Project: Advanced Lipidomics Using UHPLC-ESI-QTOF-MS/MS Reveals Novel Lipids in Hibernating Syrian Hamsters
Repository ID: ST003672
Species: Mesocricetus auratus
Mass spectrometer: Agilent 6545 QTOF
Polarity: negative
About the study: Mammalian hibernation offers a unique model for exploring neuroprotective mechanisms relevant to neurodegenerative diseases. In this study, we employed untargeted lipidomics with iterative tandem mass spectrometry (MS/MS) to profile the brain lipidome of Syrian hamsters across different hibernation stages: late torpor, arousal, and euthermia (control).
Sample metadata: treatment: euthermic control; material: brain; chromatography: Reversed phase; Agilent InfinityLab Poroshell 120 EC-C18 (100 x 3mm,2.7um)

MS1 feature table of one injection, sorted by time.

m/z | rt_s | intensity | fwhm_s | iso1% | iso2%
538.491 | 728 | 8.8e2 | 3 | - | -
631.506 | 729 | 3.9e3 | 2 | 49 | 46
639.512 | 729 | 3.1e3 | 3 | - | -
861.677 | 729 | 2.9e3 | 5 | - | -
785.618 | 729 | 2.6e3 | 5 | - | -
884.717 | 729 | 2.5e3 | 3 | 55 | -
972.628 | 729 | 1.4e3 | 3 | 68 | -
389.290 | 729 | 1.4e3 | 27 | - | -
271.227 | 729 | 1.3e3 | 136 | - | -
843.591 | 729 | 8.3e2 | 5 | - | -
625.573 | 729 | 7.7e2 | 7 | - | -
834.658 | 729 | 2.7e3 | 3 | 55 | -
798.681 | 729 | 2.0e3 | 2 | 64 | -
744.624 | 729 | 1.8e3 | 3 | - | -
278.186 | 729 | 1.6e3 | 89 | - | -
771.643 | 729 | 1.6e3 | 4 | - | -
309.279 | 729 | 1.2e3 | 2 | - | -
697.612 | 729 | 1.0e3 | 4 | - | -
443.259 | 729 | 8.7e2 | 2 | - | -
949.602 | 729 | 7.2e2 | 2 | - | -
1004.768 | 730 | 3.3e3 | 3 | 65 | -
695.635 | 730 | 3.2e3 | 4 | 29 | -
669.621 | 730 | 2.3e3 | 3 | - | -
768.669 | 730 | 1.8e3 | 4 | 56 | -
836.695 | 730 | 1.6e3 | 3 | - | -
899.695 | 730 | 1.3e3 | 2 | - | -
671.591 | 730 | 1.2e3 | 2 | - | -
415.306 | 730 | 1.1e3 | 2 | - | -
213.185 | 730 | 9.9e2 | 2 | - | -
418.325 | 730 | 9.4e2 | 5 | - | -
896.718 | 730 | 5.6e3 | 3 | 56 | 21
924.674 | 730 | 3.6e3 | 3 | 54 | -
970.667 | 730 | 1.6e3 | 2 | - | -
942.634 | 730 | 9.1e2 | 2 | - | -
1034.709 | 731 | 4.5e3 | 3 | 59 | -
1030.783 | 731 | 4.1e3 | 3 | 67 | -
981.771 | 731 | 3.1e3 | 2 | - | -
1056.691 | 731 | 2.0e3 | 3 | 71 | -
974.688 | 731 | 1.2e3 | 4 | - | -
1138.694 | 731 | 1.2e3 | 2 | - | -
701.572 | 731 | 1.2e3 | 6 | - | -
730.645 | 731 | 5.7e3 | 3 | 62 | -
930.885 | 731 | 5.2e3 | 3 | 61 | 21
902.854 | 731 | 4.7e3 | 3 | 64 | 30
728.539 | 731 | 3.8e3 | 3 | 42 | -
726.540 | 731 | 3.3e3 | 3 | 53 | -
738.658 | 731 | 2.2e3 | 4 | 51 | -
736.644 | 731 | 1.8e3 | 3 | - | -
130.943 | 731 | 1.7e3 | 5 | - | -
924.804 | 731 | 1.5e3 | 3 | 68 | -
871.626 | 731 | 1.5e3 | 12 | - | -
972.806 | 731 | 1.4e3 | 3 | 73 | -
938.820 | 731 | 1.3e3 | 3 | - | -
734.592 | 732 | 5.3e3 | 3 | 41 | -
1006.782 | 732 | 3.6e3 | 3 | 56 | 27
158.974 | 732 | 3.5e3 | 16 | - | -
620.598 | 732 | 3.1e3 | 3 | 44 | -
698.628 | 732 | 2.7e3 | 4 | 48 | -
958.788 | 732 | 1.4e3 | 2 | - | -
688.600 | 732 | 1.3e3 | 2 | - | -
720.646 | 732 | 9.8e2 | 2 | - | -
626.566 | 732 | 8.3e2 | 6 | - | -
786.629 | 732 | 8.2e2 | 2 | - | -
746.640 | 732 | 2.3e3 | 4 | 45 | -
1038.784 | 732 | 2.2e3 | 3 | 68 | -
664.623 | 732 | 1.7e3 | 5 | - | -
715.616 | 732 | 1.7e3 | 3 | 51 | -
742.651 | 732 | 1.3e3 | 6 | - | -
866.590 | 732 | 1.3e3 | 9 | - | -
714.579 | 732 | 1.3e3 | 2 | - | -
701.602 | 732 | 1.2e3 | 4 | - | -
650.609 | 732 | 1.2e3 | 3 | - | -
299.258 | 732 | 1.1e3 | 87 | - | -
713.604 | 732 | 1.0e3 | 3 | - | -
722.631 | 732 | 9.4e2 | 4 | - | -
854.708 | 733 | 5.8e3 | 5 | 51 | 22
793.655 | 733 | 3.4e3 | 5 | - | -
745.631 | 733 | 2.2e3 | 5 | - | -
914.727 | 733 | 1.7e3 | 4 | 58 | -
607.565 | 733 | 1.4e3 | 17 | 59 | -
720.604 | 733 | 1.3e3 | 3 | - | -
1011.761 | 733 | 1.2e3 | 4 | - | -
1028.674 | 733 | 9.2e2 | 2 | - | -
992.698 | 733 | 4.8e3 | 3 | 62 | 24
1156.704 | 733 | 3.4e3 | 3 | 58 | -
732.649 | 733 | 2.7e3 | 4 | 51 | -
988.676 | 733 | 2.6e3 | 2 | 80 | -
1198.692 | 733 | 2.2e3 | 3 | 63 | -
910.623 | 733 | 2.0e3 | 3 | - | -
1280.696 | 733 | 2.0e3 | 3 | 56 | -
1040.802 | 733 | 1.8e3 | 4 | 72 | -
946.671 | 733 | 1.4e3 | 2 | - | -
1134.722 | 733 | 1.4e3 | 2 | - | -
1112.964 | 733 | 1.4e3 | 2 | - | -
1037.771 | 733 | 1.2e3 | 3 | - | -
893.606 | 733 | 8.5e2 | 6 | - | -
826.632 | 734 | 3.2e3 | 4 | 51 | -
960.641 | 734 | 3.0e3 | 3 | 65 | -
809.609 | 734 | 2.4e3 | 3 | 51 | -
908.629 | 734 | 1.8e3 | 3 | - | -
885.627 | 734 | 1.5e3 | 2 | - | -
911.639 | 734 | 1.3e3 | 4 | - | -
1469.947 | 734 | 1.2e3 | 2 | - | -
917.703 | 734 | 1.1e3 | 4 | 86 | -
242.176 | 734 | 1.0e3 | 14 | - | -
903.688 | 734 | 5.2e3 | 4 | 45 | -
900.714 | 734 | 5.1e3 | 3 | 55 | -
800.617 | 734 | 3.4e3 | 4 | 56 | -
860.654 | 734 | 3.0e3 | 2 | 57 | -
833.628 | 734 | 3.0e3 | 3 | - | -
982.716 | 734 | 2.6e3 | 3 | 53 | -
878.625 | 734 | 1.9e3 | 3 | 55 | -
886.681 | 734 | 1.4e3 | 2 | - | -
934.611 | 734 | 1.2e3 | 3 | - | -
882.620 | 734 | 1.1e3 | 3 | - | -
1064.719 | 734 | 9.9e2 | 2 | - | -
704.580 | 734 | 8.5e2 | 8 | - | -
738.597 | 734 | 7.8e2 | 4 | - | -
852.610 | 735 | 2.0e3 | 4 | 54 | -
652.596 | 735 | 1.9e3 | 2 | - | -
948.592 | 735 | 9.2e2 | 6 | - | -
1014.787 | 735 | 4.5e3 | 6 | 75 | -
988.773 | 735 | 4.3e3 | 3 | 72 | -
883.687 | 735 | 1.6e3 | 3 | 68 | -
1052.787 | 735 | 1.5e3 | 3 | 59 | 103
288.029 | 735 | 1.4e3 | 93 | - | -
579.534 | 736 | 1.8e3 | 21 | - | -
565.519 | 736 | 1.7e3 | 51 | 48 | -
1026.773 | 736 | 1.6e3 | 3 | 87 | 72
1545.976 | 736 | 1.0e3 | 4 | 125 | -
1056.798 | 736 | 2.2e3 | 2 | 58 | -
898.734 | 736 | 1.7e3 | 3 | 77 | -
294.179 | 736 | 1.1e3 | 55 | - | -
677.571 | 736 | 1.1e3 | 3 | - | -
340.329 | 736 | 1.1e3 | 5 | - | -
954.721 | 737 | 5.7e3 | 3 | 56 | 23
938.757 | 737 | 4.1e3 | 3 | 71 | 22
926.691 | 737 | 3.4e3 | 3 | 48 | 92
217.002 | 737 | 3.3e3 | 136 | - | -
581.529 | 737 | 2.9e3 | 3 | 46 | -
1036.724 | 737 | 1.8e3 | 3 | 92 | 44
240.968 | 737 | 1.6e3 | 121 | - | -
1066.691 | 737 | 1.0e3 | 3 | - | -
973.683 | 737 | 9.2e2 | 2 | - | -
894.620 | 737 | 7.7e2 | 2 | - | -
409.404 | 737 | 5.5e3 | 33 | - | -
902.685 | 737 | 3.7e3 | 5 | - | -
1495.959 | 737 | 1.5e3 | 7 | 77 | -
652.605 | 737 | 1.5e3 | 2 | - | -
669.568 | 737 | 1.1e3 | 2 | - | -
1010.704 | 737 | 1.0e3 | 3 | - | -
223.081 | 737 | 8.1e2 | 13 | - | -
990.788 | 738 | 5.7e3 | 3 | 61 | 22
626.359 | 738 | 4.0e3 | 4 | 47 | -
741.603 | 738 | 3.2e3 | 4 | 61 | 26
719.590 | 738 | 2.2e3 | 45 | - | -
984.688 | 738 | 1.7e3 | 6 | 53 | -
648.628 | 738 | 1.7e3 | 3 | - | -
899.683 | 738 | 1.4e3 | 3 | 75 | -
782.685 | 738 | 1.0e3 | 3 | - | -
1517.943 | 738 | 1.0e3 | 2 | 80 | -
565.438 | 738 | 8.6e2 | 6 | - | -
824.697 | 738 | 7.6e2 | 2 | - | -
139.022 | 738 | 7.3e2 | 4 | - | -
695.582 | 738 | 3.1e3 | 4 | - | -
884.718 | 738 | 2.2e3 | 3 | 57 | -
658.589 | 738 | 2.0e3 | 2 | - | -
466.308 | 738 | 1.0e3 | 8 | - | -
221.153 | 738 | 9.4e2 | 36 | - | -
721.598 | 738 | 7.9e2 | 4 | - | -
728.559 | 738 | 7.5e2 | 2 | - | -
744.625 | 738 | 7.4e2 | 12 | - | -
691.544 | 739 | 2.6e3 | 5 | 54 | 52
410.407 | 739 | 2.1e3 | 31 | - | -
736.606 | 739 | 1.7e3 | 3 | - | -
1521.974 | 739 | 1.4e3 | 5 | 96 | -
605.021 | 739 | 8.8e2 | 2 | - | -
688.601 | 739 | 7.8e2 | 5 | - | -
752.676 | 739 | 4.0e3 | 4 | 51 | -
755.651 | 739 | 1.5e3 | 5 | 68 | -
627.521 | 739 | 8.2e2 | 4 | - | -
723.625 | 740 | 5.8e3 | 3 | - | -
696.605 | 740 | 3.6e3 | 3 | - | -
724.637 | 740 | 3.1e3 | 3 | 52 | -
779.635 | 740 | 2.3e3 | 8 | - | -
774.622 | 740 | 2.1e3 | 3 | - | -
652.614 | 740 | 1.8e3 | 3 | - | -
1030.782 | 740 | 1.2e3 | 2 | 72 | -
255.195 | 740 | 7.9e2 | 4 | - | -
660.628 | 740 | 7.4e2 | 2 | - | -
670.590 | 740 | 4.9e3 | 3 | 44 | 31
729.635 | 740 | 4.7e3 | 4 | 43 | -
702.615 | 740 | 3.2e3 | 3 | 41 | -
780.634 | 740 | 3.0e3 | 4 | 42 | -
664.623 | 740 | 2.5e3 | 3 | 44 | -
1032.798 | 740 | 2.1e3 | 3 | 56 | -
666.638 | 740 | 2.0e3 | 4 | 52 | -
728.628 | 740 | 1.8e3 | 5 | - | -
734.664 | 740 | 1.6e3 | 4 | - | -
700.601 | 740 | 1.4e3 | 4 | 62 | -
